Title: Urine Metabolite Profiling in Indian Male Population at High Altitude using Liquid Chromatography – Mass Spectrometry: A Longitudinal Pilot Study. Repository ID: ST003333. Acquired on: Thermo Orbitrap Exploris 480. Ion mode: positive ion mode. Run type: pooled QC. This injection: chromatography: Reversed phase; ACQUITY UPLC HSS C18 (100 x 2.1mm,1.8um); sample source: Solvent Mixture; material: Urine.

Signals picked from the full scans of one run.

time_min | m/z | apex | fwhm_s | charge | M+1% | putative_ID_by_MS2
1.89 | 166.050 | 2.2e7 | 4 | 1 | 11 |
1.91 | 114.066 | 1.5e8 | 4 | - | - |
1.91 | 300.057 | 3.2e7 | 10 | 1 | 10 |
1.92 | 447.108 | 3.8e7 | 9 | 1 | 22 | C17H23N2O10S+
1.94 | 229.155 | 1.1e9 | 10 | 1 | 12 |
1.94 | 222.080 | 5.0e7 | 10 | 1 | 8 | C8H16NO4S+
1.96 | 457.303 | 3.0e7 | 7 | 1 | 23 |
1.99 | 189.124 | 6.8e7 | 6 | 1 | 9 | C8H17N2O3+
1.99 | 172.097 | 3.8e7 | 7 | 1 | 9 | C8H14NO3+
1.99 | 232.129 | 3.4e7 | 7 | 1 | 10 |
1.99 | 102.128 | 3.2e7 | 9 | - | - | C6H16N+
2.00 | 200.092 | 2.6e7 | 6 | 1 | 11 | C9H14NO4+
2.04 | 290.135 | 2.0e7 | 12 | 1 | 14 | C11H20N3O6+
2.05 | 114.066 | 1.6e8 | 14 | 1 | 4 |
2.05 | 182.067 | 6.2e7 | 6 | 1 | 3 | C6H8N5O2+
2.09 | 174.149 | 3.4e7 | 8 | 1 | 11 | C9H20NO2+
2.10 | 271.093 | 1.6e8 | 6 | 1 | 13 | C11H15N2O6+
2.10 | 262.165 | 1.0e8 | 10 | 1 | 13 | CAR 5:0;O, C12H23NO5 [M+H]+
2.12 | 130.050 | 5.9e7 | 3 | - | - |
2.13 | 220.064 | 9.7e7 | 3 | - | - | C8H14NO4S+
2.17 | 167.057 | 2.8e7 | 7 | 1 | 7 | C6H7N4O2+
2.18 | 220.064 | 2.5e8 | 6 | 1 | 9 | C8H14NO4S+
2.18 | 242.046 | 3.1e7 | 7 | 1 | 8 | C8H13NNaO4S+
2.20 | 102.128 | 2.4e7 | 5 | - | - | C6H16N+
2.21 | 130.050 | 2.8e8 | 8 | 1 | 6 |
2.21 | 114.066 | 1.5e8 | 16 | - | - |
2.21 | 217.119 | 4.9e7 | 8 | 1 | 10 | C9H17N2O4+
2.26 | 152.071 | 2.8e8 | 6 | 1 | 10 | C8H10NO2+
2.28 | 183.113 | 4.8e7 | 6 | 1 | 10 | C9H15N2O2+
2.30 | 388.135 | 6.2e8 | 10 | 1 | 16 | C15H22N3O9+
2.30 | 152.071 | 3.3e8 | 8 | 1 | 8 | C8H10NO2+
2.30 | 328.103 | 2.2e8 | 10 | 1 | 15 | Acetaminophen glucuronide, C14H17NO8 [M+H]+
2.30 | 345.130 | 1.4e8 | 10 | 1 | 14 | C14H17NO8 [M+NH4]+
2.30 | 655.198 | 1.0e8 | 9 | 1 | 35 | C28H35N2O16+
2.33 | 241.093 | 6.7e7 | 7 | 1 | 10 | C9H13N4O4+
2.33 | 568.189 | 4.3e7 | 6 | 1 | 24 |
2.33 | 441.162 | 2.5e7 | 11 | 1 | 20 |
2.34 | 350.085 | 2.8e7 | 14 | - | - |
2.43 | 230.139 | 6.2e7 | 9 | 1 | 11 | CAR 4:1, C11H19NO4 [M+H]+
2.44 | 102.128 | 3.1e7 | 10 | - | - | C6H16N+
2.47 | 114.066 | 1.3e8 | 13 | - | - |
2.47 | 254.161 | 9.2e7 | 7 | 1 | 12 |
2.47 | 102.128 | 3.3e7 | 10 | - | - | C6H16N+
2.49 | 153.041 | 2.1e7 | 7 | 1 | 6 |
2.51 | 167.057 | 2.0e7 | 7 | 1 | 6 | C6H7N4O2+
2.57 | 222.080 | 5.4e7 | 6 | 1 | 9 | C8H16NO4S+
2.57 | 130.050 | 4.1e7 | 9 | 1 | 5 |
2.57 | 100.076 | 2.3e7 | 4 | - | - |
2.57 | 158.027 | 2.1e7 | 6 | 1 | 7 | C6H8NO2S+
2.59 | 247.129 | 6.9e7 | 12 | 1 | 11 |
2.59 | 288.145 | 6.5e7 | 15 | 1 | 15 | C13H22NO6+
2.64 | 114.066 | 1.2e8 | 6 | - | - |
2.65 | 114.066 | 1.2e8 | 3 | - | - |
2.65 | 166.073 | 4.2e7 | 3 | 1 | 11 |
2.65 | 102.128 | 2.9e7 | 4 | - | - | C6H16N+
2.65 | 250.094 | 2.2e7 | 7 | 1 | 10 |
2.68 | 298.115 | 8.9e7 | 7 | 1 | 12 |
2.70 | 166.073 | 6.6e7 | 5 | 1 | 7 |
2.70 | 102.128 | 3.4e7 | 5 | - | - | C6H16N+
2.73 | 120.081 | 3.2e7 | 4 | - | - |
2.73 | 102.128 | 3.1e7 | 9 | - | - | C6H16N+
2.77 | 166.086 | 2.9e8 | 4 | 1 | 0 |
2.77 | 167.057 | 4.3e7 | 4 | 1 | 6 |
2.80 | 120.081 | 1.2e8 | 4 | 1 | 9 |
2.80 | 167.090 | 3.4e7 | 9 | 1 | 4 |
2.88 | 195.077 | 2.0e7 | 3 | - | - |
2.94 | 367.150 | 1.4e8 | 13 | - | - |
2.94 | 195.077 | 6.2e7 | 6 | 1 | 9 | C9H10N2O3 [M+H]+
2.96 | 276.145 | 2.0e7 | 8 | 1 | 13 |
2.98 | 211.072 | 5.0e7 | 5 | 1 | 10 | C9H11N2O4+
2.99 | 102.128 | 2.9e7 | 6 | - | - | C6H16N+
3.01 | 170.045 | 4.5e7 | 8 | 1 | 8 | C7H7NO4 [M+H]+
3.01 | 368.154 | 2.7e7 | 13 | - | - |
3.02 | 114.066 | 1.1e8 | 19 | - | - |
3.07 | 565.201 | 2.2e7 | 6 | 1 | 25 |
3.09 | 151.062 | 1.7e8 | 6 | 1 | 6 | C6H7N4O+
3.09 | 283.104 | 4.9e7 | 8 | 1 | 11 | C11H15N4O5+
3.15 | 102.128 | 3.2e7 | 7 | - | - | C6H16N+
3.17 | 303.071 | 4.5e7 | 11 | 1 | 13 |
3.22 | 271.075 | 2.5e8 | 9 | 1 | 12 |
3.27 | 158.081 | 3.2e7 | 9 | 1 | 8 | C7H12NO3+
3.28 | 100.076 | 2.5e7 | 5 | - | - |
3.33 | 154.050 | 4.7e7 | 10 | 1 | 8 | C7H8NO3+
3.33 | 100.076 | 3.3e7 | 6 | 1 | 7 | C5H10NO+
3.33 | 160.097 | 2.1e7 | 8 | 1 | 7 | C7H14NO3+
3.35 | 232.028 | 1.3e8 | 5 | - | - | C8H9NO5S [M+H]+
3.36 | 298.115 | 2.4e7 | 8 | 1 | 14 |
3.38 | 114.066 | 9.4e7 | 11 | - | - |
3.40 | 152.071 | 8.5e7 | 17 | 1 | 9 | C8H10NO2+
3.43 | 232.028 | 1.4e8 | 9 | 1 | 8 | C8H9NO5S [M+H]+
3.43 | 102.128 | 3.3e7 | 9 | - | - | C6H16N+
3.51 | 114.066 | 8.9e7 | 7 | - | - |
3.53 | 154.061 | 3.8e7 | 7 | 1 | 7 | C6H8N3O2+
3.53 | 286.104 | 2.9e7 | 6 | 1 | 11 |
3.59 | 227.103 | 2.5e7 | 3 | - | - | PyroGlu-Pro, C10H14N2O4 [M+H]+
3.62 | 413.124 | 7.2e7 | 5 | 1 | 16 | C15H21N6O6S+
3.64 | 227.103 | 9.1e7 | 4 | 1 | 10 | PyroGlu-Pro, C10H14N2O4 [M+H]+
3.67 | 255.098 | 6.1e7 | 6 | 1 | 12 | C11H15N2O5+
3.70 | 234.098 | 2.7e7 | 4 | 1 | 9 | C9H16NO6+
3.72 | 220.118 | 1.4e8 | 6 | 1 | 9 | pantothenic acid, C9H17NO5 [M+H]+
3.74 | 102.128 | 3.6e7 | 17 | - | - | C6H16N+
3.75 | 208.133 | 1.1e8 | 4 | 1 | 12 | Phenylalanine betaine, C12H17NO2 [M+H]+
3.75 | 114.066 | 8.9e7 | 12 | - | - | C4H8N3O+
3.77 | 281.113 | 1.9e8 | 6 | 1 | 14 | C13H17N2O5+
3.77 | 152.071 | 1.9e8 | 6 | 1 | 9 | C8H10NO2+
3.78 | 326.146 | 1.0e8 | 4 | 1 | 13 |
3.78 | 102.128 | 2.8e7 | 7 | - | - | C6H16N+
3.83 | 290.160 | 2.3e8 | 5 | 1 | 14 | CAR 6:1;O2, C13H23NO6 [M+H]+
3.83 | 121.029 | 3.4e7 | 3 | - | - |
3.85 | 114.066 | 9.1e7 | 16 | - | - | C4H8N3O+
3.88 | 121.029 | 1.4e8 | 5 | 1 | 7 |
3.88 | 196.061 | 9.4e7 | 6 | 1 | 9 | C9H10NO4+
3.90 | 232.154 | 8.3e8 | 6 | 1 | 12 | CAR 4:0, C11H21NO4 [M+H]+
3.93 | 182.081 | 1.0e8 | 5 | 1 | 5 | C9H12NO3+
3.95 | 418.146 | 9.1e7 | 5 | 1 | 18 |
3.95 | 375.140 | 4.1e7 | 5 | 1 | 17 | C15H23N2O9+
3.96 | 269.150 | 6.1e7 | 5 | 1 | 14 | C13H21N2O4+
4.00 | 181.072 | 2.8e7 | 4 | 1 | 7 |
4.01 | 392.156 | 3.8e7 | 4 | 1 | 18 | C16H26NO10+
4.01 | 435.162 | 2.4e7 | 4 | 1 | 18 | C17H27N2O11+
4.03 | 290.160 | 1.8e8 | 6 | 1 | 15 | CAR 6:1;O2, C13H23NO6 [M+H]+
4.04 | 274.165 | 3.8e7 | 8 | 1 | 12 | CAR 6:1;O, C13H23NO5 [M+H]+
4.06 | 312.130 | 4.5e8 | 5 | 1 | 12 |
4.06 | 180.088 | 1.9e8 | 5 | 1 | 8 |
4.06 | 623.254 | 3.3e7 | 4 | - | - |
4.08 | 247.129 | 1.1e8 | 6 | 1 | 10 | C10H19N2O5+
4.08 | 232.155 | 2.7e7 | 4 | - | - | C11H22NO4+
4.09 | 305.087 | 7.0e7 | 6 | 1 | 13 | C12H17O9+
4.11 | 376.124 | 7.9e7 | 5 | 1 | 16 | C15H22NO10+
4.11 | 129.055 | 3.1e7 | 7 | 1 | 6 |
4.11 | 161.063 | 3.1e7 | 4 | 1 | 7 | C7H13O2S+
4.11 | 419.130 | 2.8e7 | 5 | 1 | 18 |
4.12 | 178.090 | 3.2e7 | 5 | 1 | 9 | C7H16NO2S+
4.14 | 384.115 | 1.9e8 | 4 | 1 | 15 | S-N6-succinyladenosine, C14H17N5O8 [M+H]+
4.14 | 114.066 | 7.1e7 | 5 | - | - |
4.14 | 274.119 | 4.5e7 | 4 | 1 | 13 | C14H15N3O3 [M+H]+
4.14 | 318.192 | 4.4e7 | 4 | 1 | 17 | CAR 8:1;O2, C15H27NO6 [M+H]+
4.14 | 252.073 | 3.8e7 | 4 | - | - | C9H10N5O4+
4.17 | 302.160 | 7.8e7 | 5 | 1 | 13 | CAR 7:2;O2, C14H23NO6 [M+H]+
4.19 | 207.111 | 2.8e7 | 6 | 1 | 11 |
4.19 | 262.038 | 2.6e7 | 5 | 1 | 8 | C9H12NO6S+
4.19 | 182.081 | 2.2e7 | 4 | 1 | 10 | C9H12NO3+
4.21 | 185.129 | 8.8e8 | 6 | 1 | 10 | C9H17N2O2+
4.21 | 126.092 | 4.8e7 | 6 | 1 | 6 | C7H12NO+
4.21 | 125.108 | 3.4e7 | 5 | 1 | 7 |
4.24 | 196.061 | 4.9e7 | 5 | 1 | 11 | C9H10NO4+
4.24 | 121.029 | 2.3e7 | 5 | 1 | 7 |
4.24 | 280.085 | 2.2e7 | 5 | 1 | 11 |
4.25 | 281.114 | 2.6e7 | 6 | 1 | 15 | C13H17N2O5+
4.25 | 247.129 | 2.1e7 | 4 | 1 | 11 | C10H19N2O5+
4.30 | 197.067 | 3.6e7 | 4 | - | - |
4.30 | 334.187 | 2.0e7 | 5 | 1 | 18 |
4.32 | 237.124 | 7.4e7 | 4 | 1 | 12 | C12H17N2O3+
4.32 | 175.123 | 4.8e7 | 4 | 1 | 11 | C11H15N2+
4.32 | 255.134 | 4.5e7 | 4 | 1 | 14 | C12H19N2O4+
4.33 | 279.134 | 5.4e7 | 6 | 1 | 14 |
4.33 | 302.197 | 4.9e7 | 4 | - | - | CAR 8:1;O, C15H27NO5 [M+H]+
4.37 | 248.095 | 1.6e8 | 4 | 1 | 10 | C10H18NO4S+
4.37 | 304.151 | 7.5e7 | 6 | 1 | 12 | C12H22N3O6+
4.37 | 231.069 | 2.7e7 | 4 | 1 | 11 |
4.38 | 295.166 | 3.9e7 | 5 | 1 | 15 | C15H23N2O4+
4.40 | 298.097 | 9.9e7 | 4 | 1 | 11 | 5'-methylthioadenosine, C11H15N5O3S [M+H]+
4.40 | 256.130 | 8.7e7 | 4 | 1 | 10 | C11H18N3O4+
4.40 | 330.082 | 2.0e7 | 4 | 1 | 16 |
4.42 | 276.181 | 9.1e7 | 5 | 1 | 14 | CAR 6:0;O, C13H25NO5 [M+H]+
4.43 | 284.062 | 1.8e8 | 6 | 1 | 8 | C9H18NO5S2+
4.43 | 302.197 | 1.3e8 | 4 | 1 | 14 | CAR 8:1;O, C15H27NO5 [M+H]+
4.43 | 247.129 | 9.1e7 | 5 | 1 | 11 | C10H19N2O5+
4.45 | 181.061 | 2.7e8 | 5 | 1 | 8 |
4.45 | 135.055 | 2.4e7 | 5 | 1 | 8 |
4.46 | 285.145 | 1.6e8 | 6 | 1 | 14 | C13H21N2O5+
4.46 | 181.072 | 6.5e7 | 4 | 1 | 7 |
4.46 | 102.128 | 2.9e7 | 10 | - | - | C6H16N+
4.46 | 287.161 | 2.5e7 | 5 | 1 | 14 | C13H23N2O5+
4.48 | 875.362 | 2.3e7 | 5 | 1 | 39 |
4.51 | 231.134 | 5.7e7 | 4 | 1 | 10 |
4.53 | 261.145 | 1.2e8 | 4 | 1 | 13 | gamma-Glutamylleucine, C11H20N2O5 [M+H]+
4.53 | 114.066 | 6.9e7 | 5 | - | - |
4.55 | 151.039 | 3.8e7 | 4 | 1 | 7 |
4.56 | 530.178 | 5.3e7 | 4 | 1 | 26 |
4.58 | 188.071 | 7.7e8 | 5 | 1 | 5 |
4.58 | 205.097 | 4.5e8 | 4 | 1 | 3 | C11H13N2O2+
4.58 | 505.230 | 2.1e8 | 5 | 1 | 25 | C24H33N4O8+
4.58 | 114.066 | 7.9e7 | 17 | - | - |
4.58 | 189.074 | 5.9e7 | 5 | 1 | 10 |
4.58 | 146.060 | 5.0e7 | 4 | 1 | 11 |
4.58 | 211.058 | 4.6e7 | 5 | 1 | 10 |
4.58 | 206.101 | 4.0e7 | 4 | - | - |
4.58 | 393.166 | 3.9e7 | 4 | 1 | 24 |
4.58 | 129.055 | 3.0e7 | 4 | 1 | 6 |
4.59 | 301.140 | 5.6e8 | 5 | 1 | 14 | C13H21N2O6+
4.59 | 300.181 | 3.8e7 | 9 | 1 | 14 | CAR 8:2;O, C15H25NO5 [M+H]+
4.59 | 283.129 | 3.7e7 | 5 | 1 | 12 | C13H19N2O5+
4.59 | 426.213 | 3.5e7 | 5 | 1 | 22 |
4.59 | 323.122 | 2.5e7 | 5 | 1 | 14 |
4.63 | 296.150 | 1.3e8 | 5 | 1 | 17 | C15H22NO5+
4.64 | 287.160 | 1.9e8 | 4 | 1 | 14 |
4.66 | 255.134 | 5.4e7 | 5 | 1 | 13 | C12H19N2O4+
4.66 | 102.128 | 2.6e7 | 9 | - | - | C6H16N+
4.69 | 281.114 | 9.1e7 | 5 | 1 | 14 |
